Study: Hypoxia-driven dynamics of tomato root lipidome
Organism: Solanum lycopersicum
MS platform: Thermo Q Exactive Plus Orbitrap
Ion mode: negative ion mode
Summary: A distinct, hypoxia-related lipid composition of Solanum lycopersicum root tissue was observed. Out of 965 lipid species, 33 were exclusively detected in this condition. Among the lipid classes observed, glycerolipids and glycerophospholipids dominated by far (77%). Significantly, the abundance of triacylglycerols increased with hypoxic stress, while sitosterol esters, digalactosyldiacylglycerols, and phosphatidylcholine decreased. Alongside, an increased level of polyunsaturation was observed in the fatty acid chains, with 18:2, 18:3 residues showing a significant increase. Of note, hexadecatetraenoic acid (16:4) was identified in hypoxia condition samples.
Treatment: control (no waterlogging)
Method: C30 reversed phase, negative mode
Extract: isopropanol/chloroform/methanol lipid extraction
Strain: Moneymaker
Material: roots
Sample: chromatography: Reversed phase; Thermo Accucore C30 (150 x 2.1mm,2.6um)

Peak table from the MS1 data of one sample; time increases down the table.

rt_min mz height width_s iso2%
22.91 158.9812 1.2e5 51 -
22.94 708.6160 1.0e5 10 -
22.97 130.9278 3.2e5 21 -
22.97 869.6519 2.8e5 11 -
22.97 116.9682 7.9e4 50 -
22.99 881.6520 7.4e5 8 20
22.99 842.6190 5.3e5 10 23
22.99 796.6291 4.3e5 11 15
22.99 682.6341 2.3e5 8 -
22.99 157.9000 1.9e5 29 -
22.99 159.0388 1.1e5 50 -
22.99 926.6860 7.9e4 6 -
23.02 114.9328 6.7e5 10 -
23.02 383.2595 5.2e5 220 -
23.02 118.9256 3.7e5 34 -
23.02 136.8905 3.0e5 26 -
23.02 831.6369 1.6e5 8 -
23.02 115.9237 1.2e5 35 -
23.05 116.8861 7.5e4 47 -
23.07 146.9223 3.6e5 31 -
23.07 781.5816 2.1e5 8 -
23.07 827.5719 1.4e5 8 -
23.07 439.0518 8.6e4 13 -
23.10 800.6181 2.1e5 10 -
23.10 134.9206 1.6e5 13 -
23.10 697.5352 9.6e4 16 -
23.10 854.6183 9.2e4 10 -
23.13 740.6418 2.2e5 11 -
23.13 808.6291 1.3e5 8 -
23.15 239.0595 3.4e5 10 -
23.15 165.0400 1.9e5 11 -
23.15 313.0788 1.9e5 11 -
23.15 223.0280 1.2e5 11 -
23.18 957.6609 1.2e5 10 -
23.18 912.6590 1.2e5 8 -
23.18 101.6336 9.2e4 11 -
23.21 112.9805 1.8e5 42 -
23.24 708.6153 6.9e5 8 -
23.24 150.0009 1.7e5 545 -
23.24 776.6027 1.3e5 8 -
23.24 551.1990 1.0e5 50 -
23.24 822.5930 9.8e4 10 -
23.24 981.7171 9.1e4 11 -
23.26 696.6156 1.7e5 10 -
23.34 133.9224 6.3e5 8 -
23.34 220.8771 3.4e5 53 -
23.34 146.9220 3.2e5 11 -
23.34 160.8917 1.5e5 80 -
23.34 843.6360 9.5e4 11 -
23.37 221.8784 1.9e5 53 -
23.37 115.9150 9.7e4 8 -
23.37 115.9157 7.6e4 8 -
23.40 895.6676 3.3e5 10 22
23.40 900.7150 2.5e5 8 -
23.40 218.8775 1.8e5 77 -
23.40 187.8881 1.7e5 56 -
23.40 826.6330 1.7e5 13 -
23.42 113.0230 2.4e5 50 -
23.42 694.6362 2.4e5 11 -
23.42 336.8558 2.1e5 18 -
23.42 135.8936 1.3e5 14 -
23.42 196.8783 9.4e4 19 -
23.42 189.8883 8.5e4 40 -
23.45 113.9249 8.1e5 16 -
23.45 114.9327 5.9e5 27 -
23.45 200.8583 5.4e5 18 -
23.45 100.9246 4.9e5 32 -
23.45 226.9782 3.0e5 48 -
23.45 259.9008 2.6e5 14 -
23.45 136.8905 2.2e5 19 -
23.45 134.9206 1.8e5 16 -
23.45 333.8561 1.7e5 16 -
23.45 256.9064 1.4e5 18 -
23.45 261.9142 1.3e5 57 -
23.45 330.8571 1.3e5 16 -
23.45 407.1690 1.1e5 21 -
23.45 303.8988 1.1e5 19 -
23.45 170.8324 1.1e5 13 -
23.45 116.9238 9.6e4 39 -
23.45 712.6466 9.3e4 10 -
23.45 260.8995 8.4e4 11 -
23.45 274.8960 8.2e4 18 -
23.45 583.4671 7.5e4 11 -
23.48 134.8934 7.2e5 18 -
23.48 133.9224 7.2e5 10 -
23.48 930.7261 3.7e5 8 18
23.48 130.9278 3.0e5 21 -
23.48 228.9055 2.3e5 23 -
23.48 224.8799 2.0e5 77 -
23.48 199.8504 1.9e5 19 -
23.48 869.6518 1.9e5 6 -
23.48 911.6552 1.9e5 8 -
23.48 112.9805 1.8e5 34 -
23.48 334.8549 1.5e5 18 -
23.48 384.2629 1.5e5 204 -
23.48 633.5623 1.4e5 10 -
23.48 201.8585 1.4e5 22 -
23.48 158.9676 1.2e5 16 -
23.48 115.9151 1.2e5 8 -
23.48 248.9603 1.1e5 10 -
23.48 338.8579 1.1e5 16 -
23.48 335.8563 1.0e5 16 -
23.48 290.8659 9.2e4 39 -
23.48 113.0243 9.0e4 17 -
23.48 668.6201 7.7e4 8 -
23.48 198.8638 7.7e4 14 -
23.48 509.4939 7.6e4 19 -
23.48 206.8504 7.5e4 19 -
23.50 838.6325 5.5e5 8 18
23.50 112.9448 1.7e5 26 -
23.50 115.8793 1.1e5 19 -
23.50 792.6343 8.4e4 8 -
23.50 416.2276 7.4e4 79 -
23.53 724.6467 6.1e5 8 14
23.53 147.9201 2.5e5 333 -
23.53 937.6711 1.1e5 8 -
23.53 983.6771 9.5e4 8 -
23.56 146.9224 3.9e5 25 -
23.56 708.6153 7.4e4 8 -
23.68 883.6675 3.8e5 20 18
23.70 898.6999 1.2e5 8 -
23.76 113.0235 1.5e5 6 -
23.77 975.5632 1.0e5 10 33
23.81 113.9249 5.1e5 7 -
23.84 780.6340 3.1e5 8 -
23.87 100.9245 4.1e5 8 -
23.87 112.9801 1.9e5 23 -
23.87 288.8651 7.7e4 24 -
23.87 159.0408 7.6e4 13 -
23.87 112.9977 7.4e4 27 -
23.89 133.9224 6.4e5 11 -
23.89 117.9178 4.9e5 18 -
23.89 136.8905 2.6e5 23 -
23.89 978.7547 2.5e5 10 -
23.89 102.9306 1.5e5 23 -
23.89 117.9237 1.5e5 23 -
23.89 112.9461 1.2e5 11 -
23.89 912.6706 1.1e5 6 -
23.89 199.8505 1.1e5 23 -
23.89 201.8584 1.0e5 23 -
23.89 437.2060 8.6e4 21 -
23.89 509.4942 8.3e4 23 -
23.89 116.9677 7.8e4 24 -
23.92 101.9323 5.3e5 24 -
23.92 142.9278 4.4e5 11 -
23.92 160.9174 4.0e5 23 -
23.92 900.6943 3.9e5 10 17
23.92 145.9301 2.7e5 26 -
23.92 259.9008 2.0e5 21 -
23.92 135.8936 1.1e5 23 -
23.92 118.9315 1.1e5 23 -
23.92 551.1991 9.8e4 24 -
23.92 160.9901 9.1e4 26 -
23.92 116.9315 8.8e4 27 -
23.92 119.9230 8.6e4 23 -
23.95 792.6342 3.6e5 10 -
23.95 838.6242 3.1e5 8 -
23.95 131.9145 2.3e5 24 -
23.95 134.9206 1.7e5 19 -
23.95 156.8939 1.3e5 24 -
23.95 192.8898 1.2e5 23 -
23.95 644.1812 9.7e4 24 -
23.95 678.6410 9.0e4 10 -
23.95 115.9607 8.5e4 16 -
23.95 332.8554 8.4e4 23 -
23.98 940.7016 1.9e5 11 -
23.98 338.8578 9.8e4 21 -
24.00 146.9222 3.8e5 11 -
24.00 845.6516 3.7e5 11 17
24.00 189.9204 3.0e5 27 -
24.00 336.8558 2.0e5 21 -
24.00 341.8575 1.5e5 26 -
24.00 597.1890 1.5e5 26 -
24.00 209.8494 8.2e4 23 -
24.00 294.9505 7.6e4 21 -
24.03 200.8583 5.2e5 19 -
24.03 742.6574 4.9e5 10 9
24.03 138.0185 3.1e5 198 -
24.03 190.8877 2.5e5 23 -
24.03 643.1789 1.8e5 22 -
24.03 909.6837 1.6e5 10 -
24.03 333.8560 1.4e5 18 -
24.03 115.9160 1.2e5 13 -
24.03 128.9273 1.2e5 24 -
24.03 116.9237 1.2e5 19 -
24.03 115.9236 1.1e5 23 -
24.03 170.8324 1.1e5 15 -
24.03 287.8664 1.0e5 21 -
24.03 189.8883 1.0e5 23 -
24.03 284.8672 9.0e4 26 -
24.03 810.6450 8.6e4 6 -
24.03 677.5517 8.6e4 8 -
24.03 210.8483 7.7e4 23 -
24.03 115.9405 7.4e4 23 -
24.06 134.8935 7.6e5 13 -
24.06 118.9229 6.2e5 23 -
24.06 114.9328 6.2e5 26 -
24.06 222.8778 5.7e5 24 -
24.06 159.9779 5.5e5 28 -
24.06 415.2242 3.6e5 23 -
24.06 216.8792 3.5e5 23 -
24.06 118.9256 3.4e5 26 -
24.06 218.8775 2.3e5 23 -
24.06 162.8925 2.2e5 24 -
24.06 187.8881 1.7e5 24 -
24.06 188.8870 1.7e5 23 -
24.06 342.8550 1.5e5 27 -
24.06 334.8548 1.5e5 21 -
24.06 184.8891 1.4e5 24 -
24.06 330.8572 1.4e5 23 -
24.06 176.9124 1.3e5 24 -
24.06 290.8658 1.2e5 23 -
24.06 407.1689 1.1e5 23 -
24.06 115.8786 1.1e5 16 -
24.06 256.9064 9.6e4 19 -
24.06 164.8945 9.2e4 24 -
24.06 161.8930 8.6e4 24 -
24.06 158.9089 8.6e4 21 -
24.06 280.8985 8.5e4 21 -
24.06 193.8787 7.8e4 19 -
24.06 303.8987 7.7e4 21 -
24.06 439.0517 7.5e4 18 -
24.06 340.8596 7.3e4 27 -
24.08 133.9224 6.4e5 15 -
24.08 160.9729 4.7e5 27 -
24.08 220.8771 4.3e5 23 -
24.08 219.8783 3.7e5 24 -
24.08 213.9103 3.0e5 23 -
24.08 130.9278 2.7e5 24 -
24.08 221.8784 2.5e5 23 -
24.08 882.6608 2.4e5 8 -
24.08 224.8799 2.3e5 23 -
24.08 210.9160 1.7e5 23 -
24.08 118.9352 1.6e5 26 -
24.08 112.9449 1.5e5 16 -
24.08 101.9227 1.3e5 26 -
24.08 115.9151 1.1e5 26 -
24.08 727.6100 1.1e5 8 -
24.08 335.8562 1.1e5 23 -
24.08 708.6505 1.0e5 11 -
24.08 214.9089 1.0e5 21 -
24.08 343.8528 7.4e4 22 -
24.11 226.9782 5.2e5 19 -
24.11 142.9279 4.3e5 15 -
24.11 117.9178 4.1e5 8 -
24.11 814.6334 2.7e5 8 -
24.11 248.9604 2.6e5 19 -
24.11 228.9055 2.1e5 24 -
24.11 926.7101 1.6e5 8 -
24.11 196.8783 1.4e5 21 -
24.11 186.8873 1.0e5 23 -
24.11 115.9243 8.7e4 15 -
24.11 223.0280 8.0e4 13 -
24.14 239.0595 2.5e5 10 -
24.14 313.0787 2.1e5 10 -
24.14 157.9000 1.9e5 23 -
24.14 966.7537 1.7e5 7 -
24.14 160.8917 1.5e5 24 -
24.14 113.0240 1.2e5 8 -
24.14 822.6451 1.1e5 15 -
24.16 165.0399 1.7e5 11 -
24.16 868.6346 9.6e4 13 -
24.19 112.9803 1.7e5 79 -
24.19 912.7152 1.1e5 8 -
24.19 722.6310 7.6e4 8 -
24.22 146.9223 3.8e5 24 -
24.22 664.6235 1.0e5 8 -
24.22 824.6086 9.1e4 8 -
24.26 983.7324 2.1e5 12 24
24.35 841.6516 2.7e5 8 -
24.35 991.7460 2.6e5 7 -
24.37 100.9245 3.6e5 7 -
24.37 112.9448 1.5e5 19 -
24.40 726.6623 6.9e5 7 13
24.40 130.9277 2.8e5 8 -
24.40 794.6502 1.4e5 6 -
24.40 897.6828 1.2e5 7 -
24.40 170.8324 8.2e4 10 -
24.43 114.9327 5.2e5 6 -
24.43 883.6673 2.0e5 10 -
24.43 338.8578 9.8e4 23 -
24.43 115.9595 8.3e4 18 -
24.43 509.4938 8.1e4 15 -
24.45 133.9224 5.7e5 6 -
24.45 118.9229 5.3e5 10 -
24.45 101.9323 5.0e5 25 -
24.45 911.6838 4.8e5 6 -
24.45 926.7102 4.6e5 6 -
24.45 145.9301 2.3e5 25 -
24.45 131.9144 2.0e5 25 -
24.45 159.8929 1.9e5 24 -
24.45 248.9604 1.8e5 8 -
24.45 407.1690 1.3e5 24 -
24.45 118.9315 1.2e5 23 -
24.45 101.9227 1.2e5 25 -
24.45 117.9237 1.2e5 26 -
24.45 145.9257 1.1e5 25 -
24.45 644.1810 9.4e4 24 -
24.45 199.8505 8.7e4 23 -
24.45 158.9820 7.9e4 16 -
24.45 112.9977 7.5e4 19 -
24.48 916.7020 5.9e5 10 15
24.48 142.9279 4.1e5 25 -
24.48 738.6624 4.0e5 8 16
24.48 597.4829 3.0e5 15 -
24.48 176.9124 1.2e5 27 -
24.48 161.8930 1.1e5 23 -
24.48 332.8552 8.6e4 21 -
24.48 115.9149 8.2e4 17 -
24.51 221.8784 3.3e5 24 -
24.51 720.4560 3.2e5 8 -
24.53 160.9174 3.6e5 24 -
24.53 212.8492 2.4e5 21 -
24.53 209.8494 1.7e5 23 -
24.53 334.8549 1.6e5 23 -
24.53 214.8511 8.6e4 23 -
24.53 115.8784 7.9e4 17 -
24.53 115.9153 7.8e4 22 -
24.56 224.8799 3.9e5 24 -
24.56 206.8503 1.5e5 21 -
24.56 824.6086 1.4e5 6 -
24.56 664.6238 1.3e5 6 -
24.56 208.8482 1.2e5 21 -
24.56 778.6190 1.1e5 8 -
24.56 665.6273 9.4e4 6 -
24.56 214.8460 7.8e4 21 -
24.56 211.8500 7.4e4 21 -
24.59 148.9177 1.8e5 10 -
24.59 210.8484 1.5e5 21 -
24.59 793.6563 1.2e5 6 -
24.59 330.8570 1.2e5 23 -
24.59 839.6627 1.2e5 6 -
24.59 598.1915 9.0e4 23 -
24.59 256.9063 8.3e4 23 -
24.59 287.8662 7.8e4 24 -
24.61 290.8658 1.2e5 23 -
24.61 836.6608 8.0e4 10 -
24.61 284.8673 7.6e4 13 -
24.64 118.9229 6.2e5 10 -
24.64 768.6727 2.4e5 13 -
24.64 926.6858 1.6e5 8 -
24.64 885.6835 1.5e5 11 25
24.67 258.9009 7.8e5 23 -
24.67 997.7482 7.6e5 7 19
24.67 113.9249 7.3e5 25 -
24.67 220.8771 6.4e5 24 -
24.67 133.9224 6.1e5 15 -
24.67 219.8782 5.8e5 24 -
24.67 726.6624 5.3e5 7 10
24.67 216.8792 5.3e5 24 -
24.67 226.9782 4.5e5 23 -
24.67 136.8905 4.3e5 23 -
24.67 190.8877 3.9e5 24 -
24.67 200.8583 3.8e5 23 -
24.67 218.8775 3.5e5 24 -
24.67 213.9103 2.9e5 24 -
24.67 188.8870 2.8e5 24 -
24.67 157.9000 2.4e5 24 -
24.67 184.8890 2.4e5 24 -
24.67 162.8925 2.4e5 24 -
24.67 187.8881 2.3e5 24 -
24.67 336.8558 2.2e5 23 -
24.67 248.9604 2.1e5 11 -
24.67 160.8917 2.1e5 24 -
24.67 597.1889 2.0e5 24 -
24.67 259.9008 1.9e5 21 -
24.67 196.8783 1.8e5 23 -
24.67 643.1789 1.8e5 25 -
24.67 186.8873 1.7e5 24 -
24.67 118.9352 1.7e5 24 -
24.67 210.9160 1.6e5 24 -
24.67 189.8883 1.6e5 24 -
24.67 156.8939 1.6e5 24 -
24.67 192.8897 1.5e5 23 -
24.67 551.1989 1.5e5 23 -
24.67 333.8561 1.4e5 23 -
24.67 112.9455 1.4e5 10 -
24.67 194.8776 1.3e5 24 -
24.67 135.8936 1.3e5 23 -
24.67 170.8324 1.2e5 10 -
24.67 164.8945 1.2e5 24 -
24.67 190.8796 1.2e5 24 -
24.67 260.9164 1.2e5 211 -
24.67 102.9306 1.1e5 25 -
24.67 201.8585 1.1e5 23 -
24.67 583.1368 1.1e5 13 -
24.67 335.8562 1.1e5 23 -
24.67 160.9901 1.0e5 23 -
24.67 158.8923 1.0e5 24 -
24.67 128.9273 1.0e5 25 -
24.67 164.8882 9.5e4 23 -
24.67 248.8495 9.0e4 7 -
24.67 214.9089 8.8e4 24 -
24.67 132.8990 8.6e4 23 -
24.67 280.8984 8.4e4 10 -
24.67 294.9504 8.3e4 10 -
24.67 523.5094 7.8e4 15 -
24.67 195.8789 7.6e4 23 -
24.67 271.0162 7.4e4 11 -
24.70 845.6517 5.2e5 7 16
